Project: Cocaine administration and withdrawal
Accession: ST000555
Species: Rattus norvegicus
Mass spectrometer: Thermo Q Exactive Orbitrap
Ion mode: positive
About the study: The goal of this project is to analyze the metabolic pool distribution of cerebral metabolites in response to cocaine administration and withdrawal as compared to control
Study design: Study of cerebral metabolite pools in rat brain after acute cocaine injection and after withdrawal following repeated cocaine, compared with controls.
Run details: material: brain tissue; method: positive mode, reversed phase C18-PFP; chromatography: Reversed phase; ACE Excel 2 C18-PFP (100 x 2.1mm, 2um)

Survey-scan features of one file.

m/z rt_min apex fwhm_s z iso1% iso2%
370.3 2.51 2.7e4 3 - - -
653.6 2.51 2.9e4 3 - - -
228.2 2.52 6.0e4 19 - - -
458.1 2.52 3.6e4 2 - - -
487.2 2.52 3.4e4 3 - - -
195.1 2.53 7.8e4 6 - - -
80.3 2.53 3.7e4 19 - - -
486.3 2.53 3.3e4 2 - - -
213.9 2.54 5.7e4 2 - - -
179.1 2.54 4.9e4 2 - - -
143.2 2.54 3.7e4 20 - - -
330.1 2.54 2.8e4 5 - - -
651.9 2.54 2.7e4 3 - - -
736.5 2.54 2.7e4 3 - - -
536.4 2.55 1.0e5 3 - - -
402.5 2.55 4.2e4 4 - - -
414.1 2.55 7.7e4 2 - - -
249.2 2.55 4.2e4 13 - - -
301.0 2.55 4.0e4 2 - - -
398.3 2.55 3.9e4 2 - - -
442.6 2.55 3.3e4 4 - - -
516.8 2.55 3.2e4 4 - - -
282.2 2.55 2.7e4 3 - - -
437.9 2.55 2.6e4 2 - - -
361.1 2.56 1.1e5 2 - - -
552.6 2.56 9.5e4 3 1 24 22
448.9 2.56 9.4e4 2 - - -
452.4 2.56 9.1e4 2 - - -
365.3 2.56 7.9e4 2 - - -
366.2 2.56 6.7e4 2 - - -
192.2 2.56 5.6e4 2 - - -
648.4 2.56 5.4e4 2 1 66 -
439.1 2.56 4.7e4 2 - - -
352.1 2.56 4.7e4 3 - - -
630.4 2.56 4.2e4 3 1 21 -
370.4 2.56 3.6e4 2 - - -
454.4 2.56 3.6e4 2 - - -
381.1 2.56 3.4e4 3 - - -
272.2 2.56 3.2e4 2 - - -
435.9 2.56 3.0e4 2 - - -
581.3 2.56 2.9e4 3 - - -
647.4 2.56 2.7e4 4 - - -
636.9 2.56 2.7e4 2 - - -
436.9 2.56 2.7e4 3 - - -
151.2 2.57 1.1e5 3 - - -
355.9 2.57 7.7e4 1 - - -
557.5 2.57 6.9e4 3 - - -
724.0 2.57 6.6e4 2 - - -
356.8 2.57 5.4e4 2 - - -
362.2 2.57 5.1e4 2 - - -
452.9 2.57 4.7e4 3 - - -
572.0 2.57 4.2e4 3 - - -
389.2 2.57 3.9e4 2 - - -
230.1 2.57 2.9e4 5 - - -
450.8 2.57 2.9e4 4 - - -
445.9 2.58 1.0e5 2 - - -
167.2 2.58 9.4e4 3 - - -
190.2 2.58 5.2e4 3 - - -
451.5 2.58 5.0e4 2 - - -
583.0 2.58 4.4e4 3 - - -
581.8 2.58 3.9e4 2 - - -
440.7 2.58 3.9e4 3 - - -
221.2 2.58 3.3e4 2 - - -
286.0 2.58 3.0e4 4 - - -
559.7 2.58 2.8e4 3 - - -
279.1 2.58 2.5e4 12 - - -
444.8 2.58 1.0e5 3 - - -
375.0 2.58 7.2e4 2 - - -
572.9 2.58 6.3e4 2 - - -
351.1 2.58 6.0e4 3 - - -
443.9 2.58 5.4e4 4 - - -
374.2 2.58 5.1e4 2 - - -
399.1 2.58 3.8e4 4 - - -
598.9 2.58 3.8e4 3 - - -
406.2 2.58 3.3e4 2 - - -
588.6 2.58 3.2e4 1 - - -
376.0 2.58 3.1e4 3 - - -
481.1 2.58 3.0e4 6 1 44 -
728.5 2.58 2.9e4 2 - - -
405.2 2.58 2.8e4 3 - - -
176.2 2.58 2.6e4 2 - - -
524.3 2.58 2.6e4 3 - - -
591.1 2.59 1.0e5 1 1 62 -
384.0 2.59 7.0e4 2 - - -
596.9 2.59 5.8e4 2 1 59 -
576.2 2.59 4.7e4 3 - - -
609.1 2.59 4.7e4 2 - - -
274.0 2.59 4.6e4 3 1 23 -
615.0 2.59 4.6e4 3 - - -
774.2 2.59 4.4e4 3 1 34 -
589.9 2.59 4.3e4 1 - - -
603.1 2.59 4.0e4 3 - - -
593.7 2.59 3.3e4 4 1 41 -
697.5 2.59 3.2e4 2 - - -
659.8 2.59 3.0e4 3 - - -
541.5 2.59 2.8e4 3 - - -
244.2 2.59 2.8e4 4 - - -
789.7 2.59 2.8e4 3 - - -
702.5 2.59 2.6e4 2 - - -
390.2 2.60 8.8e4 4 - - -
577.0 2.60 6.6e4 2 - - -
316.0 2.60 6.5e4 3 1 36 -
110.2 2.60 6.5e4 2 - - -
605.1 2.60 4.5e4 3 - - -
607.9 2.60 3.6e4 4 - - -
616.8 2.60 3.5e4 3 - - -
413.2 2.60 3.5e4 2 - - -
82.9 2.60 2.9e4 5 - - -
604.0 2.60 2.8e4 4 - - -
666.8 2.60 2.5e4 3 - - -
246.1 2.60 2.5e4 4 - - -
367.3 2.61 7.7e4 3 - - -
217.1 2.61 7.2e4 4 - - -
531.5 2.61 6.2e4 5 - - -
245.1 2.61 4.3e4 2 - - -
302.0 2.61 4.3e4 3 - - -
653.3 2.61 4.2e4 3 - - -
703.6 2.61 3.4e4 2 - - -
657.7 2.61 3.2e4 2 - - -
756.5 2.61 3.2e4 5 1 74 -
701.6 2.61 3.0e4 2 - - -
610.4 2.61 2.8e4 2 - - -
291.3 2.61 2.8e4 3 - - -
710.7 2.61 9.3e4 4 - - -
947.6 2.61 8.4e4 2 - - -
584.7 2.61 6.0e4 2 - - -
612.3 2.61 5.5e4 2 - - -
647.9 2.61 4.2e4 4 - - -
611.6 2.61 3.7e4 3 - - -
318.8 2.61 3.6e4 3 - - -
502.0 2.61 3.3e4 3 - - -
287.1 2.61 3.0e4 4 - - -
611.0 2.61 2.9e4 3 - - -
432.4 2.62 5.2e4 2 - - -
709.4 2.62 3.1e4 3 - - -
763.9 2.62 3.1e4 2 - - -
164.2 2.62 2.7e4 7 - - -
755.4 2.63 9.6e4 2 - - -
158.2 2.63 6.0e4 2 - - -
956.0 2.63 3.5e4 3 - - -
216.2 2.63 3.4e4 4 - - -
453.7 2.63 8.9e4 3 - - -
717.4 2.63 8.7e4 2 - - -
234.0 2.63 4.5e4 6 - - -
663.5 2.63 3.9e4 2 - - -
311.3 2.64 9.2e4 1 - - -
416.0 2.64 8.4e4 3 - - -
333.1 2.64 5.4e4 2 - - -
312.3 2.64 5.4e4 2 - - -
712.0 2.64 4.9e4 4 1 41 -
908.4 2.64 2.8e4 5 - - -
414.0 2.64 2.7e4 2 - - -
725.3 2.65 1.2e5 2 - - -
195.1 2.65 8.4e4 8 - - -
427.1 2.65 7.3e4 2 - - -
514.8 2.65 6.2e4 2 1 16 -
899.7 2.65 5.3e4 2 1 44 -
356.5 2.65 3.8e4 2 - - -
775.5 2.65 3.6e4 2 1 36 -
691.2 2.65 3.3e4 3 1 40 -
520.4 2.65 3.0e4 2 - - -
161.1 2.65 2.7e4 7 - - -
803.0 2.65 2.6e4 2 - - -
580.2 2.65 1.2e5 2 1 17 -
600.3 2.65 7.3e4 2 - - -
524.0 2.65 5.6e4 2 - - -
327.2 2.65 4.3e4 2 - - -
349.3 2.65 3.5e4 3 - - -
872.2 2.65 3.4e4 2 1 55 -
414.9 2.65 2.7e4 3 - - -
526.2 2.66 5.2e4 2 1 53 -
568.4 2.66 2.9e4 4 - - -
930.0 2.66 2.6e4 3 - - -
295.2 2.67 1.1e5 2 1 18 9
834.7 2.67 6.3e4 4 1 33 -
581.8 2.67 3.6e4 3 1 43 -
784.6 2.67 6.6e4 2 1 52 20
502.4 2.67 5.4e4 2 - - -
757.6 2.67 4.5e4 4 - - -
569.8 2.67 2.9e4 3 - - -
526.6 2.67 2.7e4 2 - - -
681.4 2.67 2.7e4 9 - - -
757.0 2.68 8.1e4 2 1 38 -
488.6 2.69 8.4e4 3 - - -
651.0 2.69 4.8e4 4 - - -
165.1 2.69 3.9e4 5 - - -
224.1 2.69 3.9e4 5 - - -
248.1 2.69 2.9e4 2 - - -
404.3 2.69 2.5e4 2 - - -
212.2 2.69 6.2e4 4 - - -
403.3 2.69 5.7e4 2 - - -
209.9 2.69 3.9e4 6 - - -
765.3 2.69 3.6e4 2 - - -
524.2 2.69 2.9e4 4 - - -
357.2 2.70 3.4e4 2 - - -
173.0 2.70 3.4e4 8 - - -
451.4 2.70 3.4e4 2 - - -
381.2 2.70 3.2e4 2 - - -
181.1 2.71 1.0e5 7 - - -
674.2 2.71 7.2e4 2 - - -
539.5 2.71 4.6e4 4 1 20 -
205.0 2.71 4.5e4 7 - - -
209.1 2.71 4.2e4 8 - - -
213.0 2.71 3.5e4 7 - - -
183.1 2.71 3.5e4 17 - - -
273.2 2.71 3.4e4 3 - - -
103.2 2.71 3.1e4 10 - - -
764.4 2.71 3.1e4 3 - - -
626.0 2.71 3.0e4 2 - - -
146.2 2.71 2.9e4 8 - - -
80.3 2.71 2.9e4 7 - - -
495.1 2.71 2.7e4 2 - - -
429.8 2.71 2.6e4 2 - - -
657.5 2.71 5.7e4 5 - - -
267.3 2.71 5.7e4 2 - - -
611.5 2.71 5.0e4 2 - - -
313.1 2.71 3.2e4 3 - - -
718.7 2.71 2.8e4 2 - - -
232.1 2.71 2.8e4 4 - - -
644.0 2.71 2.6e4 1 - - -
415.3 2.71 2.5e4 3 - - -
451.8 2.72 1.0e5 2 - - -
924.6 2.72 2.6e4 3 - - -
367.7 2.73 1.2e5 2 - - -
368.9 2.73 6.2e4 2 - - -
347.4 2.73 5.4e4 3 - - -
460.8 2.73 4.3e4 3 - - -
230.2 2.73 3.5e4 2 - - -
344.0 2.73 3.4e4 3 - - -
233.1 2.73 2.6e4 10 - - -
154.2 2.73 1.1e5 2 - - -
348.0 2.73 9.8e4 2 - - -
931.6 2.73 8.9e4 3 1 32 -
259.9 2.73 7.8e4 3 - - -
350.0 2.73 6.5e4 2 - - -
366.9 2.73 5.7e4 3 - - -
369.8 2.73 4.6e4 2 - - -
262.0 2.73 3.2e4 3 - - -
579.6 2.73 3.1e4 4 - - -
822.7 2.73 2.9e4 2 - - -
864.5 2.73 2.7e4 2 - - -
889.6 2.73 2.7e4 2 - - -
466.4 2.74 5.1e4 3 - - -
156.2 2.74 4.5e4 2 - - -
438.3 2.74 2.7e4 2 - - -
940.4 2.75 4.5e4 3 - - -
352.9 2.75 4.0e4 2 - - -
719.3 2.75 3.8e4 4 - - -
914.5 2.75 3.4e4 2 - - -
720.0 2.75 3.3e4 4 - - -
994.2 2.75 3.1e4 2 - - -
856.2 2.75 2.7e4 5 - - -
865.5 2.75 6.6e4 2 - - -
658.3 2.75 5.8e4 2 1 37 -
837.0 2.75 5.6e4 4 - - -
437.9 2.75 5.3e4 2 - - -
692.6 2.76 6.4e4 3 1 44 -
543.7 2.76 5.4e4 4 - - -
837.5 2.76 5.1e4 3 - - -
457.3 2.76 4.8e4 2 - - -
836.6 2.76 3.8e4 3 - - -
739.5 2.77 1.1e5 5 - - -
815.1 2.77 6.8e4 2 - - -
184.1 2.77 4.4e4 6 - - -
561.9 2.77 4.0e4 1 - - -
696.8 2.77 3.2e4 2 - - -
504.4 2.77 2.9e4 1 - - -
618.5 2.77 7.0e4 2 - - -
339.3 2.77 4.1e4 2 - - -
349.2 2.77 3.1e4 2 - - -
660.4 2.78 6.4e4 4 - - -
332.1 2.78 3.2e4 7 - - -
756.3 2.78 3.0e4 4 - - -
238.1 2.79 1.2e5 2 1 27 -
180.2 2.79 1.2e5 6 - - -
373.1 2.79 8.1e4 3 - - -
240.1 2.79 4.1e4 2 - - -
744.0 2.79 4.1e4 3 1 39 -
537.2 2.79 3.8e4 4 - - -
716.7 2.79 3.0e4 5 - - -
302.3 2.79 2.9e4 3 - - -
334.1 2.79 3.1e4 2 - - -
800.3 2.79 3.1e4 3 - - -
323.2 2.79 2.8e4 2 - - -
898.8 2.79 2.8e4 4 - - -
599.7 2.79 2.6e4 2 - - -
741.3 2.79 2.6e4 2 - - -
624.5 2.79 2.5e4 4 - - -
742.6 2.80 8.9e4 2 1 68 -
772.5 2.80 5.4e4 2 - - -
620.9 2.80 5.2e4 2 - - -
928.2 2.80 4.8e4 2 1 49 -
619.7 2.80 4.8e4 2 - - -
603.3 2.80 3.7e4 2 - - -
873.3 2.80 3.5e4 10 - - -
604.4 2.80 2.9e4 8 - - -
623.0 2.80 2.9e4 4 - - -
299.3 2.80 2.7e4 2 - - -
971.0 2.81 9.4e4 5 - - -
493.6 2.81 8.0e4 3 1 17 -
563.6 2.81 7.9e4 3 - - -
860.3 2.81 6.4e4 2 - - -
536.1 2.81 5.5e4 3 - - -
643.1 2.81 4.4e4 3 1 32 -
697.4 2.81 3.7e4 6 - - -
179.2 2.81 3.4e4 4 - - -
746.0 2.81 2.9e4 6 1 73 -
531.4 2.81 2.8e4 7 - - -
776.1 2.81 2.6e4 3 - - -
178.1 2.81 1.2e5 2 - - -
751.0 2.81 4.7e4 2 - - -
882.5 2.81 4.1e4 5 - - -
177.1 2.81 3.7e4 9 - - -
248.1 2.81 3.3e4 2 - - -
755.3 2.81 3.1e4 5 - - -
630.4 2.81 2.9e4 4 - - -
522.2 2.81 2.7e4 3 - - -
600.5 2.81 2.5e4 2 - - -
655.8 2.82 7.8e4 5 - - -
371.2 2.82 7.7e4 2 - - -
393.3 2.82 6.0e4 2 1 35 -
792.0 2.82 4.7e4 4 - - -
205.0 2.82 4.2e4 7 - - -
881.7 2.82 4.1e4 3 - - -
105.1 2.82 3.8e4 61 - - -
873.7 2.82 3.8e4 3 - - -
837.2 2.82 3.5e4 3 - - -
981.3 2.82 3.3e4 4 1 63 -
664.8 2.82 3.2e4 3 - - -
209.1 2.82 3.2e4 8 - - -
869.3 2.82 3.1e4 2 - - -
609.9 2.82 3.0e4 4 - - -
451.1 2.82 2.8e4 3 - - -
583.0 2.82 2.6e4 2 - - -
652.3 2.83 8.8e4 3 - - -
95.3 2.83 7.8e4 6 - - -
545.9 2.83 7.1e4 2 - - -
340.3 2.83 6.9e4 2 1 32 17
648.2 2.83 6.8e4 2 - - -
727.2 2.83 6.7e4 2 - - -
430.3 2.83 6.2e4 2 1 31 -
574.5 2.83 5.4e4 4 1 47 -
654.6 2.83 4.3e4 6 - - -
486.4 2.83 3.9e4 2 - - -
874.1 2.83 3.9e4 4 - - -
215.9 2.83 3.9e4 2 - - -
561.3 2.83 3.2e4 4 - - -
229.0 2.83 3.2e4 2 - - -
148.2 2.83 3.1e4 7 - - -
459.1 2.83 2.8e4 2 - - -
462.2 2.83 2.8e4 5 - - -
897.6 2.83 2.6e4 5 - - -
759.0 2.83 2.5e4 3 - - -
698.3 2.83 1.1e5 2 - - -
550.4 2.83 8.4e4 4 1 36 -
673.0 2.83 8.3e4 3 1 38 -
605.5 2.83 6.5e4 3 1 38 -
524.0 2.83 5.9e4 2 - - -
454.3 2.83 4.5e4 3 1 41 -
339.2 2.83 3.5e4 3 - - -
768.8 2.83 3.2e4 2 - - -
733.2 2.83 2.9e4 7 - - -
896.7 2.83 2.9e4 3 - - -
556.0 2.83 2.6e4 3 - - -
699.0 2.84 5.8e4 4 - - -
610.2 2.84 4.6e4 2 1 37 -
693.9 2.84 4.6e4 4 - - -
315.2 2.84 3.9e4 2 - - -
709.6 2.84 3.2e4 5 1 50 -
636.7 2.84 2.7e4 8 - - -
316.3 2.84 2.5e4 2 - - -
509.3 2.85 9.1e4 2 - - -
165.4 2.85 7.2e4 3 - - -
682.6 2.85 6.1e4 3 - - -
852.8 2.85 4.6e4 3 - - -
210.0 2.85 4.3e4 18 - - -
651.5 2.85 4.1e4 4 - - -
661.0 2.85 4.0e4 4 - - -
495.1 2.85 3.8e4 3 - - -
556.8 2.85 3.0e4 2 - - -
511.7 2.85 2.9e4 2 - - -
862.5 2.85 2.7e4 5 - - -
94.2 2.85 2.6e4 9 - - -
190.1 2.85 8.3e4 2 - - -
846.0 2.85 7.2e4 2 - - -
797.2 2.85 6.9e4 3 - - -
637.9 2.85 5.7e4 4 - - -
532.6 2.85 5.4e4 3 - - -
661.4 2.85 5.0e4 4 - - -
276.2 2.85 4.4e4 2 - - -
244.1 2.85 3.5e4 2 - - -
729.0 2.85 3.2e4 3 - - -
817.4 2.85 3.1e4 3 - - -
633.0 2.85 2.8e4 7 - - -
703.4 2.85 2.6e4 4 - - -
860.7 2.86 7.0e4 4 1 25 -
594.9 2.86 6.4e4 4 - - -
333.2 2.86 4.4e4 2 - - -
484.8 2.86 3.7e4 2 - - -
573.8 2.86 3.0e4 4 - - -
